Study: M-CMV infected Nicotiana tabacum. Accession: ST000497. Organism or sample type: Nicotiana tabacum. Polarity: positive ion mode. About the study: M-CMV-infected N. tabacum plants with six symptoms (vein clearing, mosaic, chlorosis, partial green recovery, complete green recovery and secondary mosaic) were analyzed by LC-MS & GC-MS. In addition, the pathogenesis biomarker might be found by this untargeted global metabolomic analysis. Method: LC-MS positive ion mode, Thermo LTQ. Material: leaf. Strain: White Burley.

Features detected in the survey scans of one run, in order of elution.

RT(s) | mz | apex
352 | 365.5 | 1.2e4
352 | 625.8 | 1.1e4
352 | 851.7 | 8.4e3
352 | 320.3 | 7.7e3
352 | 360.2 | 3.4e4
352 | 809.8 | 2.5e4
352 | 587.7 | 2.2e4
352 | 439.7 | 1.9e4
352 | 714.6 | 1.8e4
352 | 764.8 | 1.5e4
352 | 366.6 | 1.3e4
352 | 844.8 | 1.3e4
352 | 462.4 | 7.9e3
352 | 469.7 | 1.9e4
352 | 907.1 | 1.7e4
352 | 974.8 | 1.2e4
352 | 388.4 | 8.6e3
353 | 322.4 | 2.3e4
353 | 902.8 | 2.3e4
353 | 827.7 | 2.1e4
353 | 924.8 | 2.0e4
353 | 843.3 | 1.8e4
353 | 937.8 | 1.5e4
353 | 323.3 | 1.3e4
353 | 612.9 | 9.2e3
353 | 443.5 | 8.9e3
353 | 611.9 | 8.5e3
353 | 949.9 | 7.7e3
353 | 688.7 | 7.5e3
353 | 800.7 | 3.8e4
353 | 838.7 | 2.1e4
353 | 868.8 | 1.1e4
353 | 943.6 | 9.6e3
353 | 988.0 | 9.5e3
353 | 605.8 | 8.4e3
353 | 820.0 | 7.8e3
354 | 951.9 | 3.3e4
354 | 839.2 | 2.9e4
354 | 644.0 | 1.8e4
354 | 643.0 | 1.7e4
354 | 918.9 | 1.7e4
354 | 920.8 | 1.3e4
354 | 747.8 | 1.3e4
354 | 861.6 | 1.3e4
354 | 758.5 | 1.2e4
354 | 975.4 | 1.2e4
354 | 207.2 | 1.1e4
354 | 830.7 | 1.1e4
354 | 300.4 | 1.0e4
354 | 987.4 | 9.8e3
354 | 743.5 | 9.1e3
354 | 670.6 | 9.1e3
354 | 983.8 | 8.9e3
354 | 348.2 | 8.2e3
354 | 849.7 | 1.3e4
354 | 202.1 | 1.3e4
354 | 761.0 | 1.2e4
354 | 982.2 | 1.1e4
354 | 636.5 | 1.1e4
354 | 984.6 | 1.0e4
354 | 334.5 | 9.9e3
354 | 463.3 | 7.8e3
354 | 585.3 | 7.8e3
354 | 603.8 | 7.5e3
354 | 917.1 | 7.5e3
355 | 923.7 | 2.7e4
355 | 901.7 | 2.5e4
355 | 160.3 | 1.6e4
355 | 641.8 | 1.6e4
355 | 922.7 | 1.4e4
355 | 105.9 | 1.4e4
355 | 840.6 | 1.3e4
355 | 878.8 | 1.3e4
355 | 165.1 | 1.3e4
355 | 755.6 | 1.1e4
355 | 736.6 | 1.1e4
355 | 852.5 | 1.0e4
355 | 855.7 | 8.6e3
355 | 972.0 | 7.6e3
355 | 786.8 | 2.7e4
355 | 917.7 | 1.8e4
355 | 431.5 | 1.1e4
355 | 843.9 | 1.1e4
355 | 967.0 | 8.4e3
355 | 990.1 | 8.2e3
355 | 738.8 | 8.2e3
355 | 985.0 | 8.1e3
356 | 653.7 | 1.8e4
356 | 835.7 | 1.7e4
356 | 916.7 | 1.1e4
356 | 437.5 | 3.5e4
356 | 432.3 | 3.0e4
356 | 638.5 | 2.9e4
356 | 288.2 | 1.2e4
356 | 598.7 | 1.2e4
356 | 990.6 | 8.1e3
356 | 882.3 | 2.5e4
356 | 637.8 | 2.4e4
356 | 754.6 | 2.3e4
356 | 643.7 | 2.0e4
356 | 903.9 | 1.9e4
356 | 975.8 | 1.8e4
356 | 706.9 | 1.3e4
356 | 833.3 | 1.3e4
356 | 684.3 | 1.3e4
356 | 761.4 | 1.2e4
356 | 623.8 | 1.2e4
356 | 997.9 | 1.1e4
356 | 823.7 | 1.0e4
356 | 994.6 | 1.0e4
356 | 971.3 | 8.7e3
356 | 981.7 | 8.1e3
357 | 969.9 | 1.4e4
357 | 884.5 | 1.4e4
357 | 863.7 | 1.3e4
357 | 831.9 | 1.2e4
357 | 666.7 | 1.1e4
357 | 312.4 | 1.1e4
357 | 311.3 | 1.1e4
357 | 763.7 | 9.2e3
357 | 827.3 | 9.0e3
357 | 647.9 | 8.6e3
357 | 704.8 | 8.3e3
357 | 645.7 | 8.1e3
357 | 748.8 | 7.7e3
357 | 926.8 | 7.7e3
357 | 753.9 | 7.7e3
357 | 691.9 | 7.6e3
357 | 907.9 | 2.9e4
357 | 886.7 | 1.7e4
357 | 821.9 | 1.5e4
357 | 825.7 | 1.3e4
357 | 967.9 | 1.3e4
357 | 945.3 | 1.2e4
357 | 758.9 | 1.1e4
357 | 869.3 | 1.1e4
357 | 853.7 | 1.1e4
357 | 628.6 | 9.4e3
357 | 959.3 | 8.8e3
357 | 183.1 | 8.2e3
357 | 846.5 | 7.9e3
357 | 891.5 | 7.8e3
357 | 723.8 | 7.7e3
357 | 966.6 | 7.6e3
358 | 808.8 | 3.9e4
358 | 796.5 | 3.5e4
358 | 815.8 | 2.6e4
358 | 804.2 | 2.3e4
358 | 789.9 | 1.9e4
358 | 880.9 | 1.9e4
358 | 810.7 | 1.8e4
358 | 780.5 | 1.4e4
358 | 824.8 | 1.3e4
358 | 820.9 | 1.3e4
358 | 819.6 | 1.3e4
358 | 836.8 | 1.3e4
358 | 985.7 | 1.2e4
358 | 376.3 | 1.2e4
358 | 781.6 | 1.2e4
358 | 836.0 | 1.2e4
358 | 726.7 | 1.1e4
358 | 987.2 | 1.0e4
358 | 746.9 | 1.0e4
358 | 642.5 | 1.0e4
358 | 709.0 | 9.9e3
358 | 885.0 | 9.4e3
358 | 694.7 | 8.3e3
358 | 504.7 | 8.2e3
358 | 166.0 | 7.6e3
358 | 306.4 | 3.9e4
358 | 787.8 | 3.1e4
358 | 946.3 | 2.7e4
358 | 816.7 | 2.3e4
358 | 682.9 | 2.2e4
358 | 369.2 | 1.8e4
358 | 381.4 | 1.6e4
358 | 667.7 | 1.5e4
358 | 924.1 | 1.5e4
358 | 579.4 | 1.4e4
358 | 601.9 | 1.2e4
358 | 999.6 | 1.1e4
358 | 744.7 | 1.1e4
358 | 624.7 | 9.4e3
358 | 578.0 | 7.6e3
359 | 868.4 | 1.4e4
359 | 857.7 | 1.1e4
359 | 683.9 | 2.1e4
359 | 757.7 | 1.7e4
359 | 927.1 | 1.5e4
359 | 932.9 | 1.2e4
359 | 425.5 | 7.6e3
359 | 557.7 | 8.4e3
360 | 335.5 | 1.8e4
360 | 311.6 | 1.2e4
360 | 668.7 | 1.2e4
360 | 413.6 | 4.5e4
360 | 310.5 | 2.5e4
360 | 552.7 | 1.4e4
360 | 774.5 | 1.3e4
360 | 595.9 | 9.4e3
361 | 958.8 | 9.6e3
361 | 286.6 | 8.5e3
361 | 387.5 | 8.0e3
361 | 371.3 | 2.1e4
362 | 591.6 | 1.9e4
362 | 359.4 | 2.4e4
362 | 271.4 | 9.8e3
362 | 658.4 | 2.3e4
362 | 739.8 | 1.2e4
363 | 324.0 | 1.1e4
363 | 575.4 | 1.0e4
363 | 844.7 | 1.2e4
363 | 322.6 | 8.2e3
364 | 602.6 | 3.8e4
364 | 628.6 | 2.5e4
364 | 781.8 | 2.2e4
364 | 592.8 | 1.8e4
364 | 840.8 | 1.7e4
364 | 217.0 | 1.3e4
364 | 536.3 | 1.3e4
364 | 896.7 | 1.3e4
364 | 303.4 | 1.2e4
364 | 881.0 | 1.2e4
364 | 149.0 | 1.1e4
364 | 828.6 | 9.3e3
364 | 823.8 | 9.2e3
364 | 691.7 | 9.1e3
364 | 104.1 | 8.7e3
364 | 241.2 | 8.2e3
364 | 222.2 | 7.6e3
364 | 784.7 | 2.4e4
364 | 869.5 | 2.3e4
364 | 850.8 | 2.1e4
364 | 638.5 | 1.9e4
364 | 902.9 | 1.8e4
364 | 607.5 | 1.6e4
364 | 630.0 | 1.6e4
364 | 603.4 | 1.4e4
364 | 756.5 | 1.4e4
364 | 884.6 | 1.4e4
364 | 759.8 | 1.3e4
364 | 767.9 | 1.2e4
364 | 764.0 | 1.0e4
364 | 672.6 | 8.7e3
364 | 236.3 | 8.6e3
364 | 183.2 | 8.0e3
365 | 628.2 | 3.7e4
365 | 836.7 | 2.3e4
365 | 893.8 | 2.3e4
365 | 313.4 | 1.6e4
365 | 575.8 | 1.5e4
365 | 762.7 | 1.2e4
365 | 997.9 | 1.1e4
365 | 944.9 | 1.1e4
365 | 661.7 | 1.1e4
365 | 641.9 | 1.0e4
365 | 101.0 | 1.0e4
365 | 938.1 | 9.9e3
365 | 732.8 | 8.2e3
365 | 130.1 | 7.9e3
365 | 684.7 | 7.5e3
365 | 887.8 | 3.7e4
365 | 787.9 | 3.0e4
365 | 210.2 | 2.6e4
365 | 882.5 | 2.6e4
365 | 742.6 | 2.6e4
365 | 820.6 | 2.6e4
365 | 819.7 | 2.5e4
365 | 862.6 | 2.5e4
365 | 617.0 | 2.4e4
365 | 778.9 | 2.3e4
365 | 637.7 | 2.2e4
365 | 904.5 | 2.2e4
365 | 878.8 | 1.9e4
365 | 748.8 | 1.9e4
365 | 849.9 | 1.8e4
365 | 983.9 | 1.8e4
365 | 686.3 | 1.8e4
365 | 760.2 | 1.8e4
365 | 845.6 | 1.8e4
365 | 721.8 | 1.7e4
365 | 358.5 | 1.7e4
365 | 846.8 | 1.5e4
365 | 649.4 | 1.5e4
365 | 868.8 | 1.5e4
365 | 876.9 | 1.4e4
365 | 970.0 | 1.4e4
365 | 636.6 | 1.4e4
365 | 462.2 | 1.3e4
365 | 838.2 | 1.3e4
365 | 915.0 | 1.3e4
365 | 680.6 | 1.3e4
365 | 976.1 | 1.3e4
365 | 852.5 | 1.2e4
365 | 832.9 | 1.2e4
365 | 927.9 | 1.2e4
365 | 987.0 | 1.2e4
365 | 427.5 | 1.2e4
365 | 379.4 | 1.1e4
365 | 920.9 | 1.1e4
365 | 662.4 | 1.1e4
365 | 947.8 | 1.0e4
365 | 957.7 | 1.0e4
365 | 463.5 | 9.1e3
365 | 954.9 | 9.0e3
365 | 369.4 | 8.9e3
365 | 178.1 | 8.4e3
365 | 425.4 | 8.4e3
365 | 702.6 | 4.3e4
365 | 906.9 | 3.6e4
365 | 633.8 | 3.1e4
365 | 375.5 | 3.0e4
365 | 705.8 | 2.7e4
365 | 923.8 | 2.2e4
365 | 978.3 | 2.1e4
365 | 747.7 | 2.0e4
365 | 648.3 | 2.0e4
365 | 208.1 | 1.9e4
365 | 878.0 | 1.9e4
365 | 848.9 | 1.9e4
365 | 985.0 | 1.8e4
365 | 893.2 | 1.8e4
365 | 823.0 | 1.7e4
365 | 859.4 | 1.7e4
365 | 854.7 | 1.6e4
365 | 689.8 | 1.6e4
365 | 765.8 | 1.6e4
365 | 955.6 | 1.5e4
365 | 913.4 | 1.4e4
365 | 900.8 | 1.4e4
365 | 720.6 | 1.4e4
365 | 847.9 | 1.3e4
365 | 309.4 | 1.3e4
365 | 766.7 | 1.3e4
365 | 889.8 | 1.2e4
365 | 685.6 | 1.2e4
365 | 994.0 | 1.2e4
365 | 192.2 | 1.2e4
365 | 853.4 | 1.1e4
365 | 746.8 | 9.7e3
365 | 972.7 | 9.6e3
365 | 930.1 | 9.1e3
365 | 949.3 | 8.9e3
365 | 868.1 | 8.4e3
365 | 675.8 | 8.0e3
366 | 935.8 | 2.7e4
366 | 706.9 | 2.6e4
366 | 884.0 | 2.2e4
366 | 953.1 | 2.0e4
366 | 683.8 | 1.8e4
366 | 728.7 | 1.6e4
366 | 995.1 | 1.5e4
366 | 758.4 | 1.5e4
366 | 932.2 | 1.5e4
366 | 918.7 | 1.3e4
366 | 928.6 | 1.3e4
366 | 160.3 | 1.1e4
366 | 733.8 | 1.1e4
366 | 898.0 | 1.1e4
366 | 848.5 | 9.7e3
366 | 586.5 | 9.3e3
366 | 601.3 | 9.0e3
366 | 441.4 | 8.7e3
366 | 173.1 | 7.9e3
366 | 970.9 | 1.7e4
366 | 556.9 | 1.4e4
366 | 890.9 | 1.4e4
366 | 950.9 | 1.3e4
366 | 485.2 | 1.0e4
366 | 434.5 | 9.6e3
366 | 914.0 | 9.4e3
366 | 946.0 | 9.1e3
366 | 857.8 | 8.9e3
366 | 920.1 | 8.4e3
366 | 830.0 | 8.3e3
366 | 445.4 | 8.0e3
366 | 497.4 | 7.4e3
367 | 409.4 | 4.3e4
367 | 604.7 | 2.2e4
367 | 865.9 | 2.2e4
367 | 689.3 | 1.9e4
367 | 606.6 | 1.4e4
367 | 407.8 | 1.3e4
367 | 756.0 | 1.3e4
367 | 990.6 | 9.9e3
367 | 948.5 | 9.5e3
367 | 426.3 | 4.5e4
367 | 883.1 | 4.2e4
367 | 454.2 | 3.4e4
367 | 618.8 | 3.2e4
367 | 619.6 | 2.8e4
367 | 495.8 | 2.4e4
367 | 924.1 | 2.1e4
367 | 621.3 | 2.1e4
367 | 479.5 | 2.1e4
367 | 861.9 | 1.9e4
367 | 999.0 | 1.5e4
367 | 979.1 | 1.5e4
367 | 781.5 | 1.2e4
367 | 528.8 | 1.1e4
